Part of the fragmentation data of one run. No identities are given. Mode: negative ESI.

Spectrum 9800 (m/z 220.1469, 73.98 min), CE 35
205.0812 100

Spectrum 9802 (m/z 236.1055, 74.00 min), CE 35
192.0824 100
207.2426 1
218.1521 86

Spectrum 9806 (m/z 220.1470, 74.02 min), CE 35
205.1214 100

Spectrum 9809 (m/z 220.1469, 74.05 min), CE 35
205.1613 100

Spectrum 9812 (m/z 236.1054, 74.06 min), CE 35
193.0580 100
208.1671 2
218.0836 16
219.1411 60
222.1474 1

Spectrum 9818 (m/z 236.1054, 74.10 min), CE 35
192.1428 26
193.1044 100
218.0478 20
219.1204 58

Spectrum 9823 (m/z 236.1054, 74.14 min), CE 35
161.9122 1
180.0997 1
192.1076 91
193.0965 100
217.0924 3
218.0407 87
219.1647 55

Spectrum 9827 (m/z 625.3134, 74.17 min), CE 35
205.1758 4
218.1528 2
230.9525 1
236.1677 99
258.7874 1
274.1593 3
275.1671 13
293.1570 100
315.0570 3
331.2614 3
402.9260 4
425.1687 2
553.2028 1
557.6494 2
563.1976 1
565.4390 1
568.3846 2
580.8890 2
581.4915 2
589.6868 1
593.2592 1
598.1710 2
602.3703 4
606.6132 2
607.2739 8

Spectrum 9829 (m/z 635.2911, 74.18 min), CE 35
220.0311 4
221.2252 27
236.2145 52
283.1065 1
284.0807 13
285.1202 2
293.2082 100
294.2141 1
299.1066 58
341.0657 8
399.2171 2
473.1024 2
491.2943 3
570.5872 1
575.2744 15
593.2020 14
603.1409 3
617.2059 2

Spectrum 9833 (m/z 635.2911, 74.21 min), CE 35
192.0813 2
221.2789 28
236.1949 53
283.3441 1
284.1391 7
285.1250 3
293.1392 100
299.1778 61
341.2719 10
343.1384 1
473.2600 1
488.6746 2
491.0696 2
503.0714 2
575.1469 13
588.9581 1
589.8306 1
593.3196 22
603.1553 1

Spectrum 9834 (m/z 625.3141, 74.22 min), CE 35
189.9734 2
192.1056 2
205.2271 5
218.2619 3
221.2274 57
236.1784 100
274.2009 3
275.1909 11
293.2105 95
315.2640 2
331.2674 4
343.3416 1
353.1276 1
402.9930 5
415.2763 1
449.4272 2
473.2207 1
507.1619 1
553.2728 3
568.3785 2
580.6784 2
581.3578 2
593.3054 2
607.0731 7

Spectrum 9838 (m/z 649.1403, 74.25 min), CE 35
356.2642 1
588.4277 2
605.1706 100
610.0927 1
630.7851 1

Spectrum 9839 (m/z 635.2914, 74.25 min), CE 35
192.1077 1
200.9110 1
205.1621 2
218.2628 1
220.2035 3
221.2721 41
236.1479 62
284.1299 14
293.1407 100
299.1087 62
303.1624 1
341.0620 9
381.3592 1
477.3502 1
491.3015 5
503.3078 1
532.6326 1
575.2462 11
593.2282 16
612.9899 1
620.0573 2

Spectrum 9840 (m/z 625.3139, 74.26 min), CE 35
192.0924 3
217.9857 2
221.2578 56
236.0849 100
237.2272 1
259.3137 2
274.0685 4
275.2114 9
293.1091 87
331.1180 4
332.9011 2
403.0139 3
480.4683 1
499.1871 1
553.1922 2
568.4145 3
579.0489 1
580.9769 2
603.5847 2
607.1295 2
609.6439 3

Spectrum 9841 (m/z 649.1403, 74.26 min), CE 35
239.1564 1
282.8423 4
293.1960 2
313.8703 3
318.2858 1
325.3139 2
354.9844 2
414.2546 1
424.4368 1
430.4678 1
550.5035 1
569.5323 1
576.1774 2
603.4482 2
604.4850 5
606.2767 100
613.6460 1
632.1924 2
633.3909 1
636.1024 1

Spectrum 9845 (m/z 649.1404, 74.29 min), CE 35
344.0891 1
605.1315 100
630.4289 1
631.8056 1

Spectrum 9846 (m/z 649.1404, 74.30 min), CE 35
299.3335 1
314.0665 1
339.9974 1
343.3168 1
355.0147 4
357.2347 1
429.0577 2
430.1437 4
439.9825 1
528.9361 3
571.5240 2
575.2044 2
587.5172 1
591.3123 4
604.3390 8
606.1522 100
606.7809 3
608.1790 2
612.6304 2
629.9193 3
631.1318 6
632.3054 6

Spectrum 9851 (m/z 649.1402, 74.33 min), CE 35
236.1468 1
355.1749 1
495.1355 1
602.3877 1
605.1570 100
606.1438 2
639.5927 2

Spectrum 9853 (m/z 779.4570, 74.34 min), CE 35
236.1850 4
293.1161 100
349.3602 6
379.2827 10
387.1575 4
449.2123 6
528.0124 6
532.3447 4
537.5425 6
539.3004 6
541.3710 15
558.3020 6
563.3245 12
601.1802 6
645.6409 7
652.5217 11
699.0866 4
718.3643 10
719.3229 15
723.1473 4
733.0679 13
737.2090 37
738.8394 12
751.0073 4
759.1154 3
760.7126 17
761.4662 10

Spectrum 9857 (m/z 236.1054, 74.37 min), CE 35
192.0752 100
207.1591 4
208.2104 1
218.1702 91

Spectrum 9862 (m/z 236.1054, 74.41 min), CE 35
192.0642 100
207.2240 2
218.1333 100

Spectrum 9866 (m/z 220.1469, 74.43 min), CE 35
205.1021 100

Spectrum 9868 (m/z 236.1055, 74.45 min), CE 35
192.0481 92
207.1339 3
218.0799 100

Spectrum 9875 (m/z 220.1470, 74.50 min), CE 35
205.1044 100

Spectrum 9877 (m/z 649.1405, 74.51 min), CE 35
235.9911 1
279.9435 1
328.2366 1
399.9327 2
431.0203 1
447.1938 1
517.6627 1
523.6021 2
524.8453 3
570.4636 1
574.5580 1
586.3030 1
597.2098 2
603.3815 1
604.4769 5
606.2245 100
612.1460 3
613.0067 2
626.6223 1
627.2672 3
632.3680 3

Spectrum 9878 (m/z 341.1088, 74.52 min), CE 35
100.9771 3
112.9966 12
119.0156 10
130.9580 7
143.0239 16
148.8620 6
161.0151 19
171.9606 1
173.1447 1
179.0218 100
184.0057 3
185.1492 1
225.1214 1
235.0892 1
250.2328 1
255.0295 2
261.2119 1
267.1767 1
279.2864 1
280.8463 2
296.3022 1
297.1028 10
300.6743 1
312.1518 1
323.2166 37
325.3039 20

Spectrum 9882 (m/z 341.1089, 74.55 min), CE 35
112.9128 31
118.9518 9
124.8376 3
131.0112 10
143.0321 19
148.8351 3
160.8224 16
171.9701 2
173.1995 2
178.9080 100
182.8958 5
184.0416 3
189.0770 2
211.9456 1
230.8148 1
255.0093 2
279.1965 4
280.2357 2
281.1554 11
295.2230 2
297.2914 17
302.9156 1
313.3029 2
322.3271 8
323.3434 40
325.2498 14
326.2846 2
331.8359 4

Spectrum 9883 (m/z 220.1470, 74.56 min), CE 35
205.1134 100

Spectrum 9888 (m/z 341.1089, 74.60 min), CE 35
101.0638 3
112.9230 15
118.9245 11
130.9668 7
143.0561 22
149.0192 3
160.9679 15
164.2001 3
179.0571 100
183.0585 5
197.0986 1
241.2856 1
250.9742 3
261.0028 1
267.2551 1
268.3292 1
280.8490 6
292.2862 3
296.2881 1
297.2974 12
298.3165 2
298.9402 2
313.3307 2
321.2231 2
323.3943 32
325.2267 16

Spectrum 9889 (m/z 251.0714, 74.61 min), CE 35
106.1254 5
112.9257 4
134.0354 4
145.9492 16
149.1030 26
149.9823 20
163.0721 4
164.8820 4
166.9219 5
168.0098 29
169.1119 13
178.9317 5
180.2092 7
181.9661 7
182.9601 4
186.2031 5
189.2077 5
190.9769 4
194.0615 6
195.0808 20
204.2581 11
207.0761 100
208.1630 89
222.1553 28
223.1313 51
224.1744 30
235.9080 9
236.9722 6

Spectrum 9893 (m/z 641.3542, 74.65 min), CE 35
387.3354 5
447.3433 4
449.2488 1
465.2221 1
517.0754 1
594.8523 1
596.4782 1
597.2209 1
609.3486 3
619.2517 3
621.2946 2
623.3604 100
626.2497 1

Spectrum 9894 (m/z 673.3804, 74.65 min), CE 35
281.0049 4
375.4119 5
391.0834 5
410.2172 16
427.0590 6
434.3968 9
481.6998 7
501.3361 10
512.9207 10
532.0134 18
543.2083 14
548.9341 7
550.3492 6
558.8880 3
563.1669 6
569.0197 13
572.0192 3
575.0331 5
581.0995 5
605.1467 100
611.0813 5
613.1697 9
626.4313 5
627.2444 56
629.1654 44
633.1559 10
645.5155 4
663.6436 8

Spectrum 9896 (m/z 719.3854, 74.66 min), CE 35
251.0778 14
305.1324 6
411.0231 7
465.2596 11
482.3815 9
483.3723 100
486.3913 8
515.5403 6
537.3344 6
539.4958 7
541.4653 10
545.3469 9
556.4833 7
563.2890 10
571.3938 6
596.1204 8
623.3025 44
629.2847 9
633.3405 7
641.2886 27
658.3386 18
665.4698 22
673.3557 13
674.6304 10
675.5254 26
701.1876 7
701.8869 7
702.5351 15

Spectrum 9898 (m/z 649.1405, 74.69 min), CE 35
588.1724 3
605.1199 100
630.1529 1

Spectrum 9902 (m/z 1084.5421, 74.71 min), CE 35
308.1929 20
487.3726 6
666.1461 19
692.1310 6
694.3367 7
731.2027 15
839.4270 7
961.0640 15
1000.9014 7
1036.1323 26
1040.5853 7
1047.9500 22
1053.8937 36
1066.1946 100

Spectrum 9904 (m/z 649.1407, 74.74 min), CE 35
393.1609 1
552.9077 1
588.3165 2
603.3420 3
605.1384 100
607.6539 1
630.6268 1
631.3172 2

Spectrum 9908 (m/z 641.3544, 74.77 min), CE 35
211.1354 2
387.3495 4
429.0991 3
447.2538 3
531.0569 1
595.1725 1
597.2676 1
622.8525 11
623.4543 100

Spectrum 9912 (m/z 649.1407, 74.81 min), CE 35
331.3982 1
479.4270 1
573.4771 1
588.3820 2
602.8100 2
605.1934 100
605.8456 3
607.5637 2
630.5739 1

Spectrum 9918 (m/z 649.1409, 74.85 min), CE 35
338.9811 2
352.1819 2
363.3023 4
420.2840 3
430.8734 3
485.2004 1
514.2589 2
519.1323 1
546.0287 2
560.4011 1
581.8676 1
587.3582 5
604.5992 9
606.2579 100
610.2313 2
614.4455 4
618.3283 2
631.5870 2

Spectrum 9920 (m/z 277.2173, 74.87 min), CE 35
97.0459 3
115.1180 2
134.0040 2
173.2070 3
176.8398 2
179.1318 5
187.0662 3
192.0726 3
193.1647 3
197.2386 2
205.0231 7
209.0905 4
213.2088 2
217.2335 4
218.9774 3
233.2447 100
239.2928 2
240.9886 5
241.9960 2
245.0177 2
247.2657 4
248.8689 3
257.3096 7
259.1599 54
262.0683 2
271.2862 2
273.0914 2
275.1427 4

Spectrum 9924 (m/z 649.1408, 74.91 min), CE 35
214.8877 2
293.3213 3
355.1771 1
398.4719 1
423.2187 2
448.0741 1
497.1526 1
536.2797 2
562.4736 2
564.4673 3
574.1681 3
591.4434 3
592.9514 2
602.8571 6
603.4725 1
604.3294 7
606.2297 100
608.1228 5
611.9889 5
615.3423 3
621.4692 3
631.1816 5
632.2894 3

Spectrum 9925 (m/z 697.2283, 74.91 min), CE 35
240.9527 6
255.0185 10
256.2701 5
297.2060 11
309.2841 5
311.2339 6
324.0812 6
341.3073 12
351.2278 10
394.7763 6
395.3791 30
415.9169 7
434.3047 4
450.2548 6
457.3266 12
501.1746 100
519.4304 11
521.2774 71
536.9795 5
551.2885 14
578.3712 6
613.1953 4
630.8444 5
638.3405 6
651.1253 17
653.0995 15
678.6905 12
679.3519 7

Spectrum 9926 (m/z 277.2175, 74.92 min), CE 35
127.1045 2
135.1193 3
163.1395 5
174.8962 3
179.1078 11
185.1421 2
187.1529 6
193.0347 3
196.0921 1
205.1848 7
213.8424 1
215.2635 2
219.0396 12
243.2434 1
245.1205 4
249.0092 7
249.9292 2
257.2239 11
259.2980 100
271.0410 3
275.2408 3

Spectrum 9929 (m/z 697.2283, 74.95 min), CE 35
241.0215 5
281.1108 5
310.6882 3
311.3087 3
339.2654 4
340.1252 8
341.1766 15
351.3461 5
353.1923 3
367.2474 6
395.0894 11
415.2916 6
416.1893 7
417.2672 5
457.2094 9
471.2490 5
501.2394 100
503.2733 4
519.1319 12
521.2253 31
533.2787 4
536.9594 5
551.2636 7
651.0275 4
653.3870 9
674.4106 7
678.3792 4
679.1931 9

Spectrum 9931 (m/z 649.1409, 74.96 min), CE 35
187.1487 2
347.2180 2
352.3906 1
393.2666 1
419.7297 2
446.5065 2
473.3505 3
474.2855 2
503.6115 3
559.7651 3
563.0865 2
564.1568 2
569.4973 2
590.7865 1
603.4709 6
604.2524 6
605.6375 14
606.3138 100
614.2782 1
631.2447 7
632.6893 2

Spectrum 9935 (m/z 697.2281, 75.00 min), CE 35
215.9809 4
280.2549 7
297.2699 4
311.2149 6
323.2027 5
341.1010 15
351.2162 4
353.4181 4
355.3539 6
395.1823 21
409.0917 4
434.6705 4
457.4230 15
471.2390 4
489.0123 5
501.3156 96
503.2249 11
515.3795 7
518.9164 11
521.2063 100
533.3564 10
537.3030 6
551.3133 20
637.2036 4
651.1793 12
653.2425 20
665.2679 4
679.1865 11

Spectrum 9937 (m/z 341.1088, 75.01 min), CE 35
101.0208 2
113.0530 14
118.9937 10
131.0118 11
143.0685 16
149.0678 5
161.0068 17
179.0001 100
184.1420 3
185.1405 6
197.0973 2
207.2532 2
235.2034 2
250.2893 3
255.0903 2
257.2924 7
269.1950 9
279.1753 13
281.0562 4
283.3145 3
295.1986 4
296.1487 7
297.2630 13
305.1824 2
313.3340 3
323.1318 49
325.2931 23
341.1129 2

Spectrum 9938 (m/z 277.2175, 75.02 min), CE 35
94.8741 2
109.0326 1
115.0579 3
146.8192 2
168.9530 1
176.9663 1
183.1020 2
191.0239 2
193.2441 2
205.0753 4
209.0492 1
211.0955 3
215.1408 1
230.9842 1
233.2407 100
246.9869 4
248.9369 2
259.1700 50
273.1455 2

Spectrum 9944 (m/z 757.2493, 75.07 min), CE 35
323.9678 6
341.1408 11
355.3921 9
383.1312 35
395.3184 10
447.3342 11
463.5661 6
486.8719 6
531.2639 58
533.0396 10
545.0843 17
549.1491 15
553.2444 6
563.1940 7
573.6182 6
577.3620 7
581.1960 100
627.4915 7
648.2293 6
653.6544 15
669.2560 13
683.1149 6
695.3038 8
710.8849 8
725.4030 13
736.7165 6
738.6524 8
739.4220 21

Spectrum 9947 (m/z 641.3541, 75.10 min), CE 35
211.1089 3
387.4426 4
405.2225 1
429.3599 2
447.2958 4
557.2773 1
595.1934 1
597.4408 3
605.1762 1
623.3585 100

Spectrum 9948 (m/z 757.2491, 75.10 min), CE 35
279.0822 8
311.2919 5
325.3547 4
341.3039 4
395.0171 17
401.1829 9
409.4326 8
429.3896 5
441.3942 4
446.9069 11
512.8483 5
519.1985 5
521.5859 8
531.3019 73
545.1581 9
563.2210 19
567.4081 6
581.2156 100
625.0811 8
637.3743 15
639.4279 6
675.2248 7
689.5297 8
692.7369 7
713.0707 5
733.6314 7
738.6851 14
739.4509 12

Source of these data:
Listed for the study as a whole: Petroselinum crispum, blank sample
Mass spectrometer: LTQ-FT (Thermo Fisher Scientific)
This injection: treatment: greenhouse grown, 34S labeled; tissue: shoot; organism: Petroselinum crispum; cultivar: Paramount
Project: LC-MS analysis of parsley
